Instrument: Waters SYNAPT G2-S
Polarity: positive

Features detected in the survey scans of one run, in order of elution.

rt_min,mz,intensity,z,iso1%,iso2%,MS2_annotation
11.13,771.5004,2.8e3,-,-,-,
11.13,784.5004,2.4e3,-,-,-,
11.13,772.4891,2.3e3,-,-,-,
11.13,752.6740,2.1e3,-,-,-,
11.13,734.2736,2.1e3,-,-,-,
11.21,312.3263,1.5e6,-,-,-,
11.21,777.4979,3.0e3,-,-,-,
11.21,789.5122,2.1e3,-,-,-,
11.27,776.5142,2.6e3,-,-,-,
11.27,726.4566,2.5e3,-,-,-,
11.27,748.4839,2.5e3,-,-,-,
11.27,751.6868,2.0e3,-,-,-,
11.35,737.4683,2.8e3,-,-,-,
11.35,685.4430,2.7e3,-,-,-,
11.35,785.5070,2.6e3,-,-,-,
11.35,734.4606,2.4e3,-,-,-,
11.41,763.4944,2.8e3,-,-,-,
11.41,805.5124,2.1e3,-,-,-,
11.41,801.5223,2.1e3,-,-,-,
11.41,760.4973,2.0e3,-,-,-,
11.49,766.4891,2.5e3,-,-,-,
11.49,826.5249,2.3e3,-,-,-,
11.49,688.4407,2.2e3,-,-,-,
11.75,708.5097,1.7e5,1,46,10,
11.75,663.4516,1.3e5,1,42,-,
11.75,685.4335,1.1e5,1,44,10,
11.75,701.4076,4.0e4,1,44,-,
11.75,607.3892,2.9e4,1,41,-,
11.75,495.2644,2.8e4,-,-,-,C30H40O4P+
11.75,551.3268,1.8e4,-,-,-,
11.75,736.5407,8.0e3,-,-,-,
11.89,830.5649,3.5e3,1,49,-,
11.89,772.5826,2.8e3,-,-,-,
11.89,736.4803,2.5e3,-,-,-,
11.97,810.5984,3.1e4,1,50,14,PC 38:4; C46H84NO8P [M+H]+
11.97,832.5800,1.8e4,1,53,-,C46H84NNaO8P+
11.97,848.5538,1.1e4,1,52,-,
11.97,796.5136,2.4e3,-,-,-,
11.97,836.6121,2.2e3,1,57,-,
11.97,773.5053,2.1e3,-,-,-,
12.17,735.4819,2.4e3,-,-,-,
12.30,722.6419,4.4e3,-,-,-,
12.30,694.6097,2.9e3,1,40,-,
12.44,217.1047,2.3e3,-,-,-,
12.44,783.0651,2.1e3,-,-,-,
12.56,780.5507,1.2e4,1,50,-,
12.56,705.5202,4.4e3,-,-,-,
12.56,763.5916,2.2e3,-,-,-,
12.64,722.6423,8.0e3,1,53,-,
12.64,802.5328,7.6e3,-,-,-,
12.64,715.5391,5.8e3,1,55,-,
12.64,818.5103,3.8e3,1,73,-,
12.64,723.4861,2.2e3,1,47,-,
12.64,734.5645,2.1e3,-,-,-,
12.70,821.5269,2.7e3,-,-,-,
12.84,804.5556,2.9e3,-,-,-,
12.84,847.5294,2.7e3,-,-,-,
12.84,829.0504,2.2e3,-,-,-,
13.26,103.9558,1.3e4,-,-,-,
13.26,124.0873,9.2e3,-,-,-,
13.26,144.9825,8.6e3,-,-,-,
13.26,105.9540,7.4e3,-,-,-,
13.26,146.9806,3.3e3,-,-,-,
13.26,229.1415,2.5e3,-,-,-,
13.32,359.2401,4.2e3,-,-,-,
13.40,808.5807,6.1e5,1,43,18,C44H84NNaO8P+
13.40,782.5661,5.7e5,1,44,11,C42H82NNaO8P+
13.40,828.5500,3.5e5,1,48,-,C46H80NO8P [M+Na]+
13.40,786.5989,3.1e5,1,43,17,PC 36:2; C44H84NO8P [M+H]+
13.40,806.5670,2.8e5,1,43,-,PC 38:6; C46H80NO8P [M+H]+
13.40,804.5496,2.7e5,1,48,-,
13.40,760.5833,2.4e5,1,44,12,PC 34:1; C42H82NO8P [M+H]+
13.40,824.5549,2.0e5,1,45,24,
13.40,830.5629,1.9e5,-,-,-,
13.40,844.5240,1.6e5,-,-,-,
13.40,798.5393,1.5e5,-,-,-,
13.40,832.5791,5.7e4,1,37,-,
13.40,756.5518,4.7e4,1,46,29,
13.40,778.5333,3.9e4,1,47,-,
13.40,834.5948,2.9e4,1,48,-,
13.40,800.5437,2.8e4,1,31,46,
13.40,780.5490,2.2e4,1,52,-,
13.40,794.5071,1.9e4,-,-,-,
13.40,734.5661,1.3e4,1,44,26,
13.40,761.4524,6.1e3,-,-,-,
13.40,797.5113,3.9e3,-,-,-,
13.40,745.5529,3.2e3,-,-,-,
13.40,746.6092,2.6e3,-,-,-,
13.40,725.5581,2.5e3,-,-,-,
13.40,772.5805,2.4e3,-,-,-,
13.40,763.5797,2.3e3,-,-,-,
13.40,684.4311,2.3e3,-,-,-,
13.40,761.4819,2.1e3,-,-,-,
13.46,813.6828,1.7e4,1,52,-,
13.46,184.0734,1.1e4,-,-,-,
13.46,703.5709,9.1e3,1,31,-,
13.46,815.6967,8.0e3,-,-,-,
13.46,789.6068,5.4e3,-,-,-,
13.46,701.5561,4.7e3,-,-,-,
13.46,785.6515,2.7e3,-,-,-,
13.52,122.9644,1.6e4,-,-,-,
13.52,335.1668,6.0e3,-,-,-,
13.52,246.8628,5.4e3,-,-,-,
13.52,137.9646,5.2e3,-,-,-,
13.52,182.9622,4.7e3,-,-,-,
13.52,138.9716,2.6e3,-,-,-,
13.61,113.9640,7.1e4,-,-,-,
13.61,141.9590,1.5e4,-,-,-,
13.66,241.8838,3.7e3,1,26,-,
13.66,111.9686,3.7e3,-,-,-,
13.66,213.8889,2.7e3,-,-,-,
13.74,131.9302,6.8e3,-,-,-,
13.74,133.9280,2.8e3,-,-,-,
13.88,258.8865,2.7e3,-,-,-,
13.94,137.9878,2.8e4,1,8,-,
13.94,142.9666,3.1e3,-,-,-,
14.08,262.8574,3.3e3,1,19,-,
14.13,234.8626,2.2e3,-,-,-,
14.13,275.8890,2.2e3,1,16,10,
